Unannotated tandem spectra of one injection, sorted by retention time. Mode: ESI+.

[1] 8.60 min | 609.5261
463.2117 Th / 405
476.2200 Th / 422
485.2375 Th / 444
502.2597 Th / 416
503.2331 Th / 450
521.2635 Th / 394
531.2365 Th / 916
549.2457 Th / 638
550.2478 Th / 999
551.2688 Th / 794
577.2423 Th / 400
591.2620 Th / 883
591.3392 Th / 378
607.4238 Th / 517

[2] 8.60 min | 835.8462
243.0877 Th / 440
313.2628 Th / 395
327.1543 Th / 999
328.1599 Th / 410
517.2791 Th / 886
533.2717 Th / 712
534.2745 Th / 374
559.2756 Th / 522
631.3272 Th / 635
632.3303 Th / 405
635.3317 Th / 461
673.4425 Th / 338
693.4135 Th / 323
751.4257 Th / 333

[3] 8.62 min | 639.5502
451.2117 Th / 308
465.2305 Th / 316
466.2333 Th / 436
467.2395 Th / 156
492.2153 Th / 181
493.2567 Th / 311
494.2604 Th / 166
503.2443 Th / 330
521.2527 Th / 351
537.2503 Th / 219
538.2563 Th / 999
539.2593 Th / 313
565.2427 Th / 542
566.2471 Th / 276

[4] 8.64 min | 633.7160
226.9504 Th / 618
420.2324 Th / 467
451.2164 Th / 748
465.2293 Th / 778
492.2077 Th / 407
493.2590 Th / 733
494.2669 Th / 356
504.2490 Th / 367
521.2555 Th / 999
538.2526 Th / 964
547.2435 Th / 417
565.2451 Th / 578
595.3012 Th / 407
621.2469 Th / 417

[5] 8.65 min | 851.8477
201.0325 Th / 604
243.0803 Th / 471
315.1034 Th / 413
467.1817 Th / 311
489.2439 Th / 355
517.2745 Th / 999
589.2950 Th / 449
723.4061 Th / 817
724.4078 Th / 608
763.4287 Th / 564
785.4800 Th / 373
805.4502 Th / 941
806.4501 Th / 679
833.4661 Th / 373

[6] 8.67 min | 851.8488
243.0836 Th / 149
301.0926 Th / 125
315.1051 Th / 239
517.2770 Th / 609
518.2808 Th / 245
589.2990 Th / 236
723.4091 Th / 645
724.4130 Th / 286
763.4359 Th / 254
764.4472 Th / 138
781.4445 Th / 163
805.4481 Th / 999
806.4500 Th / 509
833.4836 Th / 187

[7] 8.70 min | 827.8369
315.1048 Th / 333
331.2258 Th / 183
465.2076 Th / 212
485.2946 Th / 201
517.2709 Th / 237
543.2876 Th / 351
659.3436 Th / 360
660.3426 Th / 436
661.3597 Th / 186
741.4171 Th / 367
767.4324 Th / 456
768.4359 Th / 266
781.4456 Th / 313
825.4745 Th / 999

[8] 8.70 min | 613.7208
105.0680 Th / 249
193.0441 Th / 368
280.2590 Th / 285
285.2310 Th / 216
315.1578 Th / 216
343.1517 Th / 299
361.1616 Th / 332
363.2733 Th / 249
448.2565 Th / 299
533.2491 Th / 299
539.2467 Th / 525
560.2314 Th / 309
610.2694 Th / 999
611.2826 Th / 497

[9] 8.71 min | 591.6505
446.2129 Th / 112
448.2131 Th / 130
460.2245 Th / 229
461.2319 Th / 210
462.2272 Th / 109
476.2596 Th / 114
492.2611 Th / 189
505.2224 Th / 175
533.2535 Th / 999
534.2551 Th / 386
564.2328 Th / 125
589.3682 Th / 120
589.3880 Th / 113
589.4048 Th / 109

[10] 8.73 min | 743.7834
133.1007 Th / 303
173.0430 Th / 231
243.1225 Th / 222
247.2009 Th / 267
257.1881 Th / 462
307.2261 Th / 999
331.2266 Th / 231
349.2336 Th / 364
451.2696 Th / 211
493.2841 Th / 388
581.4172 Th / 615
582.4196 Th / 427
584.4262 Th / 245
725.4617 Th / 240

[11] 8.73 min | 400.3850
138.0331 Th / 411
197.0962 Th / 446
221.0656 Th / 390
249.0764 Th / 914
265.0703 Th / 376
289.1496 Th / 489
310.1438 Th / 453
310.1721 Th / 510
318.1854 Th / 404
331.1578 Th / 744
334.1912 Th / 567
349.1637 Th / 999
358.1678 Th / 645
391.2271 Th / 411

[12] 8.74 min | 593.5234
185.0934 Th / 102
460.2281 Th / 191
461.2311 Th / 215
462.2357 Th / 95
477.2356 Th / 93
492.2596 Th / 111
505.2198 Th / 349
506.2300 Th / 102
519.2404 Th / 111
533.2531 Th / 999
534.2538 Th / 392
535.2692 Th / 138
565.2721 Th / 109
591.4050 Th / 170

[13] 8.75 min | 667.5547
435.2143 Th / 485
479.2050 Th / 365
517.2217 Th / 365
518.2255 Th / 445
563.2607 Th / 999
564.2689 Th / 349
580.2676 Th / 555
589.2430 Th / 564
590.2531 Th / 455
621.2700 Th / 598
622.2584 Th / 385
649.2620 Th / 481
650.2720 Th / 432
665.4125 Th / 339

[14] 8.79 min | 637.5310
479.2500 Th / 127
491.2434 Th / 394
492.2501 Th / 174
501.2259 Th / 332
502.2327 Th / 158
505.2672 Th / 164
506.2633 Th / 183
550.2585 Th / 999
551.2645 Th / 544
552.2624 Th / 126
552.2995 Th / 158
563.2287 Th / 261
578.2417 Th / 127
634.4370 Th / 164

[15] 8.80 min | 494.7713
97.0914 Th / 578
169.1009 Th / 618
177.0084 Th / 592
190.1416 Th / 723
205.1218 Th / 684
242.2799 Th / 999
279.1981 Th / 565
301.1074 Th / 802
315.3000 Th / 565
336.2726 Th / 723
347.6866 Th / 631
358.1608 Th / 644
400.2374 Th / 684
492.5485 Th / 657

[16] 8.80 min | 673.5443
147.0805 Th / 565
201.1231 Th / 676
213.0920 Th / 535
227.1290 Th / 605
253.1449 Th / 626
333.2477 Th / 605
346.6893 Th / 555
405.4093 Th / 585
504.3192 Th / 545
514.3199 Th / 555
515.4894 Th / 585
609.4036 Th / 555
613.2450 Th / 656
671.4106 Th / 999

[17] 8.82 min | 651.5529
145.0957 Th / 153
487.2172 Th / 223
500.2132 Th / 191
502.2391 Th / 159
566.7138 Th / 221
573.2484 Th / 999
574.2485 Th / 641
601.2480 Th / 282
631.4293 Th / 206
633.2701 Th / 614
634.2665 Th / 247
635.2673 Th / 193
648.2663 Th / 146
649.4594 Th / 232

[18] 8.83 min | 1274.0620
559.2316 Th / 36
605.2758 Th / 97
606.2701 Th / 43
623.2856 Th / 999
624.2881 Th / 608
625.2946 Th / 139
626.2858 Th / 43
637.2653 Th / 321
638.2675 Th / 131
639.2699 Th / 45
646.2671 Th / 49

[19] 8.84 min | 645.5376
131.0824 Th / 146
387.2607 Th / 132
533.2483 Th / 161
537.2235 Th / 951
538.2304 Th / 393
539.2372 Th / 148
554.2245 Th / 134
555.2430 Th / 300
572.2360 Th / 158
581.2111 Th / 512
582.2185 Th / 273
625.3785 Th / 157
627.2557 Th / 450
643.3824 Th / 999

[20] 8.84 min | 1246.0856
605.2772 Th / 47
623.2861 Th / 999
624.2887 Th / 439
625.2928 Th / 107

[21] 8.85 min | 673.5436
95.0492 Th / 189
133.0985 Th / 166
333.2416 Th / 125
403.2509 Th / 244
511.3356 Th / 185
512.3418 Th / 197
513.1915 Th / 131
514.3507 Th / 115
613.2419 Th / 159
615.2466 Th / 121
641.2349 Th / 127
655.3915 Th / 138
656.3828 Th / 110
671.5043 Th / 999

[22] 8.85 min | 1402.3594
623.2867 Th / 999
624.2897 Th / 390
625.2908 Th / 110
626.2910 Th / 32

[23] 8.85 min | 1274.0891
605.2791 Th / 72
606.2781 Th / 46
623.2855 Th / 999
624.2879 Th / 503
625.2934 Th / 168
634.2782 Th / 31
637.2640 Th / 44
638.2745 Th / 53
645.2687 Th / 54
646.2715 Th / 59

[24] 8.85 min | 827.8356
173.1282 Th / 462
407.1753 Th / 438
491.2508 Th / 608
493.2763 Th / 812
619.3104 Th / 549
649.4498 Th / 677
699.3981 Th / 473
739.3929 Th / 456
781.4532 Th / 713
782.4574 Th / 999
783.4556 Th / 596
809.4799 Th / 847
810.4819 Th / 701
825.4879 Th / 742

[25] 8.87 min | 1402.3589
605.2767 Th / 41
621.2361 Th / 36
623.2869 Th / 999
624.2911 Th / 394
625.2913 Th / 120

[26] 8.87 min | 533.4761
461.2271 Th / 141
471.2555 Th / 99
475.2215 Th / 102
486.1974 Th / 123
487.2118 Th / 87
488.2494 Th / 125
500.2237 Th / 317
501.2321 Th / 119
504.2452 Th / 87
505.2628 Th / 206
515.2440 Th / 999
516.2485 Th / 329
517.2452 Th / 88
518.2422 Th / 104

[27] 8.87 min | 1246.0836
132.1272 Th / 45
165.1574 Th / 40
178.1885 Th / 49
551.2565 Th / 51
605.2857 Th / 58
606.2722 Th / 59
621.2298 Th / 108
622.2383 Th / 57
623.2869 Th / 999
624.2921 Th / 387
625.2884 Th / 128
625.3309 Th / 97
752.2811 Th / 41
918.4771 Th / 59

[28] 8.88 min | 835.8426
161.0937 Th / 210
238.0737 Th / 210
298.1521 Th / 218
299.2010 Th / 249
369.1575 Th / 233
371.1942 Th / 249
523.3306 Th / 233
544.3015 Th / 230
559.3016 Th / 237
631.3217 Th / 517
733.3995 Th / 318
734.3975 Th / 264
803.5071 Th / 253
833.4821 Th / 999

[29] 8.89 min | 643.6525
147.0770 Th / 296
173.0431 Th / 175
203.1400 Th / 251
289.2278 Th / 194
522.2453 Th / 197
533.2655 Th / 191
534.2032 Th / 175
537.2269 Th / 999
538.1088 Th / 191
554.2240 Th / 188
628.2522 Th / 197
640.2772 Th / 321
641.2067 Th / 366
641.2761 Th / 226

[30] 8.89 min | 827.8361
213.0162 Th / 285
315.0999 Th / 303
383.1758 Th / 335
491.2727 Th / 321
493.2736 Th / 538
519.2837 Th / 375
525.2527 Th / 307
531.2557 Th / 326
561.3416 Th / 312
657.3628 Th / 552
660.3532 Th / 294
739.4026 Th / 728
740.4053 Th / 393
781.4454 Th / 999

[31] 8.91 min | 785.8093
117.0676 Th / 142
213.1555 Th / 132
307.2242 Th / 168
310.2429 Th / 180
335.2635 Th / 134
491.2568 Th / 638
492.2612 Th / 283
505.2412 Th / 148
535.2890 Th / 404
536.2806 Th / 143
607.4460 Th / 132
626.4479 Th / 185
770.5116 Th / 129
783.4628 Th / 999

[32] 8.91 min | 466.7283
129.0503 Th / 567
207.0868 Th / 666
315.1545 Th / 604
343.1875 Th / 962
359.1890 Th / 851
360.2457 Th / 641
362.1783 Th / 580
401.7229 Th / 690
408.2019 Th / 617
425.2287 Th / 666
434.7979 Th / 592
449.3296 Th / 999
451.4432 Th / 580
466.7232 Th / 592

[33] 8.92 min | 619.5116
474.2395 Th / 416
477.2188 Th / 462
501.2263 Th / 352
515.2393 Th / 600
531.2368 Th / 993
533.2593 Th / 462
545.2063 Th / 522
549.2512 Th / 450
550.2551 Th / 629
551.2650 Th / 500
559.2341 Th / 999
577.2438 Th / 421
605.2749 Th / 549
617.4257 Th / 549

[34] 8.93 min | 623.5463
474.2343 Th / 348
477.2278 Th / 423
503.2475 Th / 390
504.2364 Th / 281
515.2464 Th / 338
521.2481 Th / 261
531.2374 Th / 999
549.2514 Th / 275
550.2551 Th / 652
551.2621 Th / 626
559.2342 Th / 644
560.2334 Th / 713
577.2364 Th / 330
605.2721 Th / 757

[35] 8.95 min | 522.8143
164.1256 Th / 839
191.1799 Th / 732
197.1550 Th / 946
267.1675 Th / 767
271.3076 Th / 839
280.1727 Th / 946
308.1850 Th / 803
321.8700 Th / 982
327.2760 Th / 749
347.3411 Th / 999
351.1751 Th / 946
362.2806 Th / 839
473.1593 Th / 910
506.4119 Th / 803

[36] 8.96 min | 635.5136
488.2261 Th / 196
489.2216 Th / 193
499.2131 Th / 481
500.2178 Th / 721
501.2227 Th / 228
503.2432 Th / 521
504.2508 Th / 407
505.2543 Th / 219
533.2180 Th / 203
548.2419 Th / 999
549.2432 Th / 439
550.2524 Th / 262
632.4389 Th / 250
633.3633 Th / 268

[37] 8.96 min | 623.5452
476.2196 Th / 483
478.2223 Th / 700
485.2333 Th / 508
515.2394 Th / 528
521.2390 Th / 463
531.2360 Th / 766
550.2523 Th / 827
551.2612 Th / 651
552.2690 Th / 455
559.2325 Th / 999
605.2730 Th / 668
606.2770 Th / 536
608.4567 Th / 639
621.2362 Th / 475

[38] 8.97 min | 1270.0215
366.1660 Th / 60
378.7423 Th / 55
499.2033 Th / 49
548.2426 Th / 116
575.3168 Th / 53
635.2496 Th / 999
635.3304 Th / 67
636.2525 Th / 651
637.2602 Th / 115
638.2727 Th / 77
657.3146 Th / 49
684.8553 Th / 51
708.3409 Th / 59
958.9252 Th / 64

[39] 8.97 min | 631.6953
191.0343 Th / 123
406.2028 Th / 119
485.2039 Th / 153
499.2195 Th / 222
500.2173 Th / 440
501.2269 Th / 186
503.2484 Th / 240
504.2540 Th / 333
505.2531 Th / 117
516.2155 Th / 206
533.2198 Th / 143
548.2407 Th / 999
549.2449 Th / 385
615.3562 Th / 141

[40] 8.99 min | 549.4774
149.0969 Th / 191
199.1219 Th / 184
276.0553 Th / 184
286.0898 Th / 210
419.1899 Th / 210
447.1905 Th / 274
459.1765 Th / 195
461.1989 Th / 368
476.2221 Th / 755
477.2273 Th / 319
478.2167 Th / 259
491.2367 Th / 240
503.2428 Th / 999
521.2515 Th / 255

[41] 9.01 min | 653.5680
479.2437 Th / 317
480.2489 Th / 248
493.2612 Th / 346
494.2608 Th / 121
523.2350 Th / 173
537.2487 Th / 545
538.2492 Th / 162
547.2329 Th / 222
548.2456 Th / 253
551.2646 Th / 453
552.2751 Th / 999
553.2733 Th / 308
554.2756 Th / 135
579.2566 Th / 168

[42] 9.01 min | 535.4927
419.2252 Th / 195
433.2045 Th / 314
434.2450 Th / 280
435.2512 Th / 660
436.2609 Th / 228
447.2168 Th / 820
448.2204 Th / 210
461.2328 Th / 301
462.2513 Th / 164
506.2308 Th / 236
507.2758 Th / 999
508.2802 Th / 402
515.2346 Th / 202
533.2539 Th / 519

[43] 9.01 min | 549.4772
448.2374 Th / 222
452.2105 Th / 267
461.1956 Th / 264
462.2019 Th / 261
474.2236 Th / 261
476.2213 Th / 762
477.2238 Th / 364
478.2299 Th / 386
493.2634 Th / 301
503.2468 Th / 999
504.2512 Th / 528
519.3377 Th / 231
521.2537 Th / 878
522.2550 Th / 291

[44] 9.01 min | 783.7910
161.1261 Th / 327
173.0939 Th / 332
215.1792 Th / 404
275.1326 Th / 363
307.2281 Th / 554
309.2417 Th / 504
491.2609 Th / 813
505.2426 Th / 354
507.2567 Th / 490
519.2914 Th / 999
520.2936 Th / 631
633.3626 Th / 363
780.4924 Th / 368
781.5096 Th / 500

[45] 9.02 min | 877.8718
171.0787 Th / 343
174.0902 Th / 349
203.0612 Th / 397
315.1022 Th / 560
413.1610 Th / 373
529.5497 Th / 464
543.2956 Th / 560
557.2598 Th / 313
749.4234 Th / 373
750.4151 Th / 999
790.4630 Th / 506
831.4629 Th / 788
832.4756 Th / 897
875.5331 Th / 349

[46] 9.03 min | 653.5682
479.2441 Th / 315
480.2473 Th / 212
492.2553 Th / 164
493.2596 Th / 322
537.2477 Th / 382
538.2528 Th / 135
547.2375 Th / 178
548.2421 Th / 120
550.2540 Th / 286
551.2655 Th / 496
552.2723 Th / 999
553.2745 Th / 580
579.2594 Th / 172
651.2825 Th / 452

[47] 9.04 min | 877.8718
193.0172 Th / 380
233.0318 Th / 366
277.0413 Th / 422
301.0992 Th / 359
329.1153 Th / 373
517.2703 Th / 549
521.3072 Th / 478
533.4302 Th / 387
538.3267 Th / 373
543.2867 Th / 563
804.4988 Th / 450
831.4670 Th / 999
832.4579 Th / 647
859.4943 Th / 394

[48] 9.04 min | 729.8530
155.0695 Th / 776
227.1041 Th / 894
337.7411 Th / 761
347.2270 Th / 776
377.2379 Th / 791
543.2828 Th / 791
590.8951 Th / 791
593.2580 Th / 776
639.2841 Th / 761
666.4894 Th / 999
684.2612 Th / 745
685.4760 Th / 984
726.4662 Th / 880
727.4703 Th / 984

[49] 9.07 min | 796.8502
307.2256 Th / 130
387.1256 Th / 132
427.1603 Th / 136
491.2650 Th / 291
519.2897 Th / 272
521.2326 Th / 247
632.3559 Th / 208
633.3259 Th / 999
634.3293 Th / 233
661.3452 Th / 124
673.3503 Th / 169
783.4676 Th / 186
793.3706 Th / 189
794.3753 Th / 159

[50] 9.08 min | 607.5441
434.2094 Th / 96
447.2172 Th / 135
460.2264 Th / 228
461.2292 Th / 234
462.2339 Th / 91
507.2732 Th / 89
519.2385 Th / 174
533.2557 Th / 999
534.2584 Th / 445
535.2675 Th / 843
536.2731 Th / 356
550.2549 Th / 211
578.2475 Th / 89
594.4722 Th / 198

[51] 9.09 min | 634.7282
465.2278 Th / 174
480.2499 Th / 158
485.2345 Th / 158
487.2430 Th / 109
503.2429 Th / 121
516.2429 Th / 146
521.2528 Th / 201
531.2411 Th / 423
532.2418 Th / 175
549.2491 Th / 587
550.2576 Th / 140
559.2349 Th / 274
565.2449 Th / 999
591.2573 Th / 119

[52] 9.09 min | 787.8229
161.0912 Th / 93
203.1779 Th / 100
307.2228 Th / 373
309.2448 Th / 105
397.3448 Th / 91
491.2738 Th / 103
507.2539 Th / 136
519.2952 Th / 249
520.3004 Th / 139
607.4326 Th / 199
609.4617 Th / 112
731.3481 Th / 114
771.5073 Th / 98
785.4799 Th / 999

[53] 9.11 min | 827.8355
301.0892 Th / 374
385.1852 Th / 537
491.2643 Th / 468
492.2619 Th / 305
493.2780 Th / 274
517.2748 Th / 302
543.2927 Th / 323
657.3633 Th / 505
661.3506 Th / 999
662.3589 Th / 371
701.3945 Th / 414
739.3994 Th / 696
740.3986 Th / 445
809.4872 Th / 325

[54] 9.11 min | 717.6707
313.1384 Th / 234
314.1452 Th / 167
331.1551 Th / 161
354.1783 Th / 269
355.1863 Th / 289
397.1972 Th / 999
398.1957 Th / 281
415.2094 Th / 482
416.2162 Th / 258
457.2183 Th / 678
457.2856 Th / 167
657.3486 Th / 216
659.3554 Th / 179
715.3965 Th / 181

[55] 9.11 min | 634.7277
465.2279 Th / 561
479.2469 Th / 169
503.2496 Th / 227
515.2440 Th / 181
521.2542 Th / 187
531.2379 Th / 403
532.2435 Th / 161
541.2191 Th / 208
549.2526 Th / 715
550.2530 Th / 313
559.2345 Th / 300
565.2441 Th / 999
605.2802 Th / 193
606.2748 Th / 193

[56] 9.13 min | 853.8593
315.1044 Th / 242
489.2130 Th / 304
517.2789 Th / 570
518.2799 Th / 510
645.3267 Th / 400
646.3258 Th / 239
683.3856 Th / 498
724.4141 Th / 230
725.4265 Th / 259
765.4221 Th / 999
766.4237 Th / 265
767.4285 Th / 301
835.5114 Th / 334
851.4930 Th / 898

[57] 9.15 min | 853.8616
301.0869 Th / 147
315.1065 Th / 137
517.2759 Th / 385
519.2857 Th / 141
615.3161 Th / 170
643.3367 Th / 126
645.3283 Th / 134
683.3709 Th / 250
684.3888 Th / 193
685.3738 Th / 147
765.4175 Th / 999
766.4240 Th / 310
767.4235 Th / 138
851.4925 Th / 699

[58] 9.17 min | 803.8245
373.1120 Th / 129
491.2651 Th / 120
495.2899 Th / 171
634.3733 Th / 124
673.3546 Th / 415
674.3519 Th / 197
675.3682 Th / 314
677.3749 Th / 118
713.3858 Th / 302
717.4170 Th / 132
757.4498 Th / 654
758.4525 Th / 331
759.4590 Th / 148
801.4736 Th / 999

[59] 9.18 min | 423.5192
111.1163 Th / 752
151.0347 Th / 714
179.1061 Th / 701
200.9793 Th / 661
203.1800 Th / 973
221.0514 Th / 986
342.2171 Th / 752
356.6863 Th / 701
360.1824 Th / 661
401.2972 Th / 687
407.7246 Th / 701
410.7356 Th / 765
413.2234 Th / 661
421.2258 Th / 999

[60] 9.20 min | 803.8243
243.0807 Th / 161
491.2639 Th / 261
495.2992 Th / 419
531.2534 Th / 163
631.3398 Th / 189
634.3259 Th / 163
673.3560 Th / 492
674.3573 Th / 209
675.3752 Th / 349
676.4108 Th / 217
757.4447 Th / 396
758.4491 Th / 242
785.4661 Th / 315
801.4760 Th / 999

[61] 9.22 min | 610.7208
138.0873 Th / 109
179.0849 Th / 109
263.2503 Th / 120
361.3881 Th / 111
434.8114 Th / 105
461.2321 Th / 126
533.2613 Th / 172
534.2592 Th / 363
535.2592 Th / 151
537.2893 Th / 111
559.2418 Th / 122
577.4576 Th / 107
607.2905 Th / 999
608.2939 Th / 791

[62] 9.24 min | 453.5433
200.0325 Th / 652
256.1061 Th / 666
307.1873 Th / 624
319.1702 Th / 694
351.6756 Th / 638
356.2617 Th / 680
386.2378 Th / 652
388.1211 Th / 638
405.1850 Th / 624
450.2315 Th / 708
450.8398 Th / 624
451.2154 Th / 999
451.2793 Th / 666
451.3674 Th / 680

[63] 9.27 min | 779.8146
243.0831 Th / 188
287.1595 Th / 242
301.0981 Th / 290
469.2809 Th / 341
495.3056 Th / 301
533.2689 Th / 256
541.3000 Th / 374
599.4307 Th / 205
609.3749 Th / 203
651.4139 Th / 191
652.4030 Th / 265
653.4207 Th / 222
777.3937 Th / 222
777.4786 Th / 999

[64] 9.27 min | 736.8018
229.1389 Th / 692
263.1634 Th / 653
275.1964 Th / 999
285.2372 Th / 602
297.1943 Th / 615
306.1913 Th / 704
313.2742 Th / 807
314.3012 Th / 640
349.1692 Th / 653
422.2648 Th / 640
494.5791 Th / 909
558.4207 Th / 807
560.4333 Th / 666
733.4225 Th / 718

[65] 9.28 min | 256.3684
95.0844 Th / 734
123.1188 Th / 877
169.9924 Th / 897
191.1805 Th / 897
200.1172 Th / 999
209.1428 Th / 775
238.2507 Th / 551

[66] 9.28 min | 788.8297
161.1292 Th / 274
213.1094 Th / 300
233.1896 Th / 300
301.2175 Th / 418
307.2289 Th / 714
308.2278 Th / 318
445.2970 Th / 451
463.2703 Th / 303
519.2925 Th / 526
607.4366 Th / 500
625.4367 Th / 414
769.4969 Th / 278
785.4718 Th / 999
786.4908 Th / 762

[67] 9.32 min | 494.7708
165.0880 Th / 524
166.0918 Th / 485
212.1167 Th / 505
241.1503 Th / 505
242.2840 Th / 999
263.0851 Th / 564
265.1807 Th / 534
270.3095 Th / 771
280.2559 Th / 524
327.1968 Th / 485
393.2413 Th / 485
416.5015 Th / 633
491.3322 Th / 494
493.2351 Th / 534

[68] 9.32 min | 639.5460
223.1178 Th / 359
451.2052 Th / 729
452.2237 Th / 519
465.2326 Th / 381
503.2533 Th / 613
504.2488 Th / 431
535.2701 Th / 784
536.2703 Th / 392
550.2573 Th / 381
552.2668 Th / 999
553.2817 Th / 927
580.2783 Th / 624
623.4745 Th / 513
637.2570 Th / 955

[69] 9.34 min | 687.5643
183.1419 Th / 411
191.0703 Th / 390
377.1682 Th / 354
407.2703 Th / 503
518.2312 Th / 432
541.1813 Th / 447
556.2213 Th / 567
608.8686 Th / 369
656.2596 Th / 950
657.2695 Th / 999
658.2792 Th / 468
671.4762 Th / 397
684.5730 Th / 454
685.4316 Th / 447

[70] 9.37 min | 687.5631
167.0839 Th / 606
227.1045 Th / 747
371.1530 Th / 797
407.2789 Th / 646
408.2761 Th / 666
497.1916 Th / 595
523.1760 Th / 707
541.1852 Th / 919
557.2191 Th / 595
656.2661 Th / 858
657.2636 Th / 818
658.2816 Th / 999
684.4321 Th / 676
685.4521 Th / 919

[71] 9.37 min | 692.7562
145.1019 Th / 588
253.1487 Th / 521
273.1440 Th / 500
330.1528 Th / 510
351.1468 Th / 510
389.2126 Th / 555
505.2325 Th / 610
531.3192 Th / 644
559.2812 Th / 943
595.2236 Th / 677
688.0898 Th / 521
689.2765 Th / 621
689.3987 Th / 999
690.5453 Th / 766

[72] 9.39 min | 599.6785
95.0844 Th / 554
145.1040 Th / 632
149.1269 Th / 349
179.1062 Th / 505
229.1562 Th / 433
261.2171 Th / 632
297.2563 Th / 548
311.2540 Th / 385
335.2568 Th / 668
336.2613 Th / 457
433.3564 Th / 349
507.3860 Th / 409
581.4265 Th / 999
583.3801 Th / 355

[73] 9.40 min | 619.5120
459.2195 Th / 355
461.2253 Th / 380
500.2231 Th / 370
503.2397 Th / 573
515.2425 Th / 421
531.2314 Th / 431
535.2637 Th / 603
545.2537 Th / 999
550.2570 Th / 400
559.2314 Th / 395
564.2750 Th / 360
573.2488 Th / 532
616.4484 Th / 400
617.4315 Th / 776

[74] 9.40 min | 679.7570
203.1772 Th / 278
254.0882 Th / 278
377.2766 Th / 258
421.2430 Th / 258
506.4355 Th / 297
519.3970 Th / 434
563.4307 Th / 999
564.4473 Th / 556
635.4562 Th / 565
636.4550 Th / 502
661.4573 Th / 575
662.4603 Th / 258
677.4432 Th / 312
678.2484 Th / 258

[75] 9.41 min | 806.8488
315.1058 Th / 125
453.2105 Th / 111
493.2727 Th / 133
635.3347 Th / 223
677.3863 Th / 241
678.3921 Th / 254
703.4027 Th / 701
704.4090 Th / 179
705.4144 Th / 102
717.4149 Th / 112
802.4792 Th / 602
803.4874 Th / 999
804.4958 Th / 496
804.5624 Th / 120

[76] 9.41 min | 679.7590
141.0750 Th / 327
221.0451 Th / 344
505.4234 Th / 530
506.4163 Th / 322
563.4283 Th / 581
565.4410 Th / 401
617.4420 Th / 412
618.4366 Th / 339
635.4527 Th / 592
636.4467 Th / 451
661.4642 Th / 999
662.4679 Th / 717
664.4962 Th / 344
676.4689 Th / 378

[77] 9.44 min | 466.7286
137.1531 Th / 758
157.1188 Th / 870
233.1858 Th / 773
235.2109 Th / 822
242.2831 Th / 870
276.1302 Th / 918
305.1495 Th / 741
313.7604 Th / 758
326.6927 Th / 790
334.9808 Th / 758
423.2203 Th / 758
432.2080 Th / 999
459.5115 Th / 773
464.3122 Th / 773

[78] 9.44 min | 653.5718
515.2393 Th / 170
521.2520 Th / 213
531.2391 Th / 281
532.2390 Th / 208
534.2391 Th / 129
549.2474 Th / 256
550.2555 Th / 391
551.2583 Th / 180
559.2325 Th / 316
560.2352 Th / 138
565.2444 Th / 387
566.2444 Th / 251
605.2762 Th / 223
651.3177 Th / 999

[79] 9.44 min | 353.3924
113.0823 Th / 706
160.1298 Th / 844
226.9533 Th / 723
269.1614 Th / 740
294.8687 Th / 689
297.8420 Th / 689
301.1756 Th / 792
324.0080 Th / 775
331.3126 Th / 861
332.3021 Th / 792
340.1357 Th / 999
345.1671 Th / 792
351.1961 Th / 947
351.2414 Th / 827

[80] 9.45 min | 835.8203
226.9503 Th / 766
261.1100 Th / 425
269.1722 Th / 447
313.2701 Th / 567
430.9059 Th / 475
507.3981 Th / 511
509.4293 Th / 454
521.3188 Th / 482
533.2783 Th / 503
631.3168 Th / 595
733.3909 Th / 999
805.5458 Th / 539
832.5137 Th / 511
833.4817 Th / 524

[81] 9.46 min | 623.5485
459.2132 Th / 80
485.2328 Th / 102
486.2104 Th / 146
503.2394 Th / 97
504.2490 Th / 91
535.2716 Th / 140
545.2537 Th / 999
546.2595 Th / 453
547.2635 Th / 119
564.2728 Th / 105
573.2496 Th / 347
574.2497 Th / 175
605.2750 Th / 505
606.2757 Th / 140

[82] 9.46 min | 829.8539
243.0797 Th / 213
301.0880 Th / 252
313.2737 Th / 231
315.1006 Th / 211
373.1060 Th / 301
491.2626 Th / 293
495.2929 Th / 340
507.4056 Th / 318
545.3062 Th / 290
699.3741 Th / 632
700.3666 Th / 283
783.4628 Th / 376
784.4705 Th / 402
827.4954 Th / 999

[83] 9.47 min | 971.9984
347.0872 Th / 381
477.1700 Th / 242
533.2183 Th / 284
549.2201 Th / 216
659.3632 Th / 278
731.3892 Th / 269
788.4587 Th / 281
804.4907 Th / 213
842.4962 Th / 352
872.5115 Th / 275
883.5026 Th / 990
884.5085 Th / 999
954.5909 Th / 251
968.6794 Th / 257

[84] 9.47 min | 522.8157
224.0550 Th / 500
237.0120 Th / 409
259.1077 Th / 469
263.2303 Th / 519
354.2768 Th / 430
359.2643 Th / 440
385.2330 Th / 419
388.8576 Th / 999
425.4259 Th / 469
479.2686 Th / 500
485.3786 Th / 419
487.7702 Th / 569
504.3926 Th / 559
519.4445 Th / 430

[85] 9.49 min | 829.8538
301.0885 Th / 222
313.2775 Th / 206
369.1133 Th / 210
495.2972 Th / 306
507.4018 Th / 268
619.3073 Th / 864
620.3149 Th / 390
661.3959 Th / 297
662.3953 Th / 195
701.3948 Th / 286
729.4222 Th / 210
783.4609 Th / 217
811.5026 Th / 387
827.4908 Th / 999

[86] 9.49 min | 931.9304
313.2702 Th / 898
392.0783 Th / 249
467.3763 Th / 417
468.3719 Th / 266
485.3716 Th / 261
589.4880 Th / 464
633.3549 Th / 346
653.3163 Th / 999
654.3243 Th / 320
655.3096 Th / 303
681.3482 Th / 481
682.3522 Th / 350
693.3020 Th / 388
769.5312 Th / 287

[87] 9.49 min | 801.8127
301.0888 Th / 761
315.1071 Th / 658
337.2718 Th / 389
373.1103 Th / 360
429.1737 Th / 382
511.2636 Th / 334
521.3079 Th / 583
580.3188 Th / 449
635.3655 Th / 355
637.3577 Th / 718
717.4185 Th / 999
718.4196 Th / 478
785.4869 Th / 350
787.4948 Th / 334

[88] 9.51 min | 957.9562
189.0698 Th / 152
262.2560 Th / 168
365.1150 Th / 165
405.1303 Th / 155
430.9267 Th / 159
523.2881 Th / 155
655.3252 Th / 999
656.3308 Th / 232
705.3469 Th / 390
795.4859 Th / 193
796.5046 Th / 276
905.0995 Th / 174
954.5592 Th / 171
955.5947 Th / 435

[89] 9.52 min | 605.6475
135.1494 Th / 187
161.0982 Th / 166
212.1397 Th / 173
293.1352 Th / 999
294.1423 Th / 251
349.1591 Th / 479
407.4702 Th / 173
421.2211 Th / 190
548.2549 Th / 170
591.4253 Th / 221
603.3857 Th / 262
603.4204 Th / 418
603.4655 Th / 224
603.8932 Th / 177

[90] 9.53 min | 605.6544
154.1142 Th / 148
161.1339 Th / 148
281.2597 Th / 157
293.1337 Th / 999
294.1390 Th / 271
309.2383 Th / 218
314.2782 Th / 306
338.2673 Th / 271
401.0974 Th / 160
518.4161 Th / 151
526.3615 Th / 186
602.4778 Th / 198
603.4066 Th / 277
603.4443 Th / 192

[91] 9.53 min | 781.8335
301.0879 Th / 486
373.1120 Th / 858
385.1863 Th / 657
415.1606 Th / 460
429.1719 Th / 695
495.2892 Th / 714
567.3071 Th / 790
569.3258 Th / 391
667.3924 Th / 403
691.4080 Th / 444
692.4128 Th / 426
707.4420 Th / 342
733.4475 Th / 395
779.4958 Th / 999

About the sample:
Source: Cyanobacteria
Instrument: maXis
Preparation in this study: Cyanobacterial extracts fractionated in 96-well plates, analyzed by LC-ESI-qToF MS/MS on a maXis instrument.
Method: LC-ESI-qToF MS/MS, maXis
Dataset: Cyanobacteria
